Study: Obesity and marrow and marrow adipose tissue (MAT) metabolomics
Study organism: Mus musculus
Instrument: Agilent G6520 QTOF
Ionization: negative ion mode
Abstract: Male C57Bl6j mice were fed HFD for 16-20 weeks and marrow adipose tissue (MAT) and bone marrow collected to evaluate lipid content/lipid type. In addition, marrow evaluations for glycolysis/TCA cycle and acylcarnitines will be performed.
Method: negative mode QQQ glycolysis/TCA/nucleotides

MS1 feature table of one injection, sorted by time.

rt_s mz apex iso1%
1037 313.973 1.2e3 -
1037 390.984 9.6e2 -
1037 348.937 8.4e2 -
1038 276.033 2.1e3 -
1038 318.980 1.4e3 -
1038 475.290 9.2e2 -
1038 353.074 8.7e2 -
1038 87.010 8.0e2 -
1039 313.005 1.6e3 -
1039 673.346 1.5e3 -
1039 136.025 1.1e3 -
1039 477.271 9.9e2 -
1039 532.317 9.6e2 -
1039 367.089 8.9e2 -
1039 460.238 8.3e2 -
1040 585.078 1.1e3 -
1042 103.005 1.6e3 -
1042 187.097 1.0e3 -
1042 617.348 8.4e2 -
1043 136.893 1.4e3 -
1043 329.029 8.1e2 -
1044 188.986 1.9e3 -
1044 268.904 1.3e3 -
1044 346.880 1.1e3 -
1044 276.051 8.2e2 -
1045 788.178 1.7e3 31
1045 261.060 1.4e3 -
1046 248.046 1.2e3 -
1046 419.214 8.4e2 -
1047 177.040 9.7e2 -
1047 477.266 7.8e2 -
1048 163.026 1.1e3 -
1049 686.104 1.8e3 26
1049 791.143 1.5e3 -
1049 558.066 1.3e3 -
1049 284.270 9.4e2 -
1049 864.101 7.7e2 50
1050 528.057 1.7e3 -
1050 888.125 1.5e3 42
1050 862.130 1.1e3 47
1051 195.994 1.5e3 -
1051 255.090 1.3e3 -
1051 272.887 1.1e3 -
1051 421.227 9.8e2 -
1052 380.975 8.8e2 -
1052 145.046 7.8e2 -
1053 259.818 9.5e2 -
1054 212.933 8.7e2 -
1055 339.036 1.8e3 -
1055 435.287 9.5e2 -
1055 177.040 9.0e2 -
1056 696.112 1.4e3 -
1056 311.908 1.3e3 -
1056 173.043 1.2e3 -
1056 238.981 1.2e3 -
1056 341.034 1.1e3 -
1056 221.844 1.0e3 -
1056 663.347 9.9e2 -
1056 293.892 9.6e2 -
1056 136.936 9.2e2 -
1056 325.176 9.0e2 -
1056 389.121 8.6e2 -
1056 329.095 8.6e2 -
1056 253.021 8.2e2 -
1057 366.896 1.9e3 -
1057 274.054 1.7e3 -
1057 211.933 1.1e3 -
1057 59.015 9.1e2 -
1057 288.068 8.1e2 -
1057 516.293 7.8e2 -
1057 317.099 7.8e2 -
1058 268.904 1.7e3 -
1058 219.847 1.5e3 -
1058 250.982 1.5e3 -
1058 332.919 9.0e2 -
1058 331.103 8.9e2 -
1058 196.904 7.7e2 -
1059 388.973 1.3e3 -
1059 418.238 1.0e3 -
1059 304.064 9.9e2 -
1060 396.867 1.8e3 -
1060 208.071 9.4e2 -
1060 418.232 9.1e2 -
1060 491.275 9.1e2 -
1061 531.308 1.0e3 -
1061 459.308 9.2e2 -
1062 335.904 1.4e3 -
1062 423.072 1.2e3 -
1062 260.921 1.2e3 -
1062 200.987 7.9e2 -
1063 223.047 1.3e3 -
1063 423.078 1.2e3 -
1063 332.985 1.0e3 -
1064 192.990 1.8e3 -
1064 419.219 1.1e3 -
1064 253.017 1.1e3 -
1064 314.974 8.5e2 -
1064 446.248 8.2e2 -
1065 682.130 1.1e3 -
1065 284.270 9.9e2 -
1065 546.324 7.9e2 -
1065 331.926 7.7e2 -
1065 354.957 7.7e2 -
1066 540.928 1.2e3 -
1067 274.984 7.8e2 -
1068 482.921 1.9e3 35
1068 250.986 1.4e3 -
1068 365.064 1.3e3 -
1068 371.016 1.1e3 -
1068 495.065 7.9e2 -
1068 560.894 7.8e2 -
1069 492.960 2.0e3 -
1069 334.949 1.7e3 -
1069 424.974 1.4e3 -
1069 318.982 1.3e3 -
1070 454.985 1.9e3 -
1070 368.923 1.2e3 -
1070 474.946 1.1e3 -
1070 542.995 9.9e2 -
1070 491.007 9.5e2 -
1070 483.028 8.6e2 -
1071 168.991 2.0e3 -
1071 421.001 1.2e3 -
1071 521.043 8.8e2 -
1071 323.003 8.0e2 -
1072 282.971 1.6e3 -
1072 264.043 1.2e3 -
1072 434.970 1.2e3 -
1073 378.972 1.8e3 -
1073 571.048 1.2e3 -
1073 573.010 1.0e3 -
1074 408.984 2.1e3 -
1074 369.009 1.6e3 -
1074 426.892 1.5e3 -
1074 118.943 1.4e3 -
1074 408.871 1.2e3 -
1074 350.907 1.0e3 -
1074 601.056 7.9e2 -
1075 452.977 1.8e3 -
1075 348.990 1.7e3 -
1075 297.025 8.6e2 -
1075 180.993 8.5e2 -
1077 504.292 1.1e3 -
1078 368.930 1.7e3 -
1078 88.989 1.4e3 -
1078 197.960 1.2e3 -
1078 192.966 9.3e2 -
1078 119.015 8.7e2 -
1079 405.036 1.6e3 -
1079 340.928 9.8e2 -
1079 177.041 8.2e2 -
1080 331.921 8.4e2 -
1081 269.945 1.7e3 -
1081 271.942 1.1e3 -
1081 474.264 8.8e2 -
1082 161.010 1.8e3 -
1083 250.984 1.2e3 -
1083 335.800 9.2e2 -
1083 516.287 7.9e2 -
1084 401.203 8.1e2 -
1085 299.823 1.6e3 -
1085 389.126 1.0e3 -
1086 388.136 1.7e3 -
1086 250.981 1.1e3 -
1086 491.276 1.1e3 -
1086 579.330 1.0e3 -
1086 727.364 1.0e3 -
1086 276.053 9.9e2 -
1086 294.890 8.9e2 -
1086 506.296 7.7e2 -
1087 473.272 1.5e3 -
1087 331.103 1.2e3 -
1087 419.216 1.1e3 -
1087 294.894 1.0e3 -
1087 516.293 1.0e3 -
1087 474.253 9.9e2 -
1088 291.102 1.1e3 -
1088 119.020 1.0e3 -
1088 214.915 8.5e2 -
1089 176.047 1.5e3 -
1089 276.934 9.4e2 -
1089 291.095 8.2e2 -
1090 329.096 1.5e3 -
1090 446.241 1.3e3 -
1090 418.232 1.2e3 -
1090 545.295 1.2e3 -
1090 136.937 1.1e3 -
1090 317.099 1.0e3 -
1090 195.035 8.5e2 -
1090 156.947 8.0e2 -
1091 663.352 1.3e3 -
1091 389.123 1.3e3 -
1091 445.246 1.1e3 -
1091 527.281 1.1e3 -
1091 665.336 8.8e2 -
1091 664.336 8.3e2 -
1092 219.848 1.8e3 -
1092 517.285 1.8e3 -
1092 250.985 1.8e3 -
1092 502.267 1.4e3 -
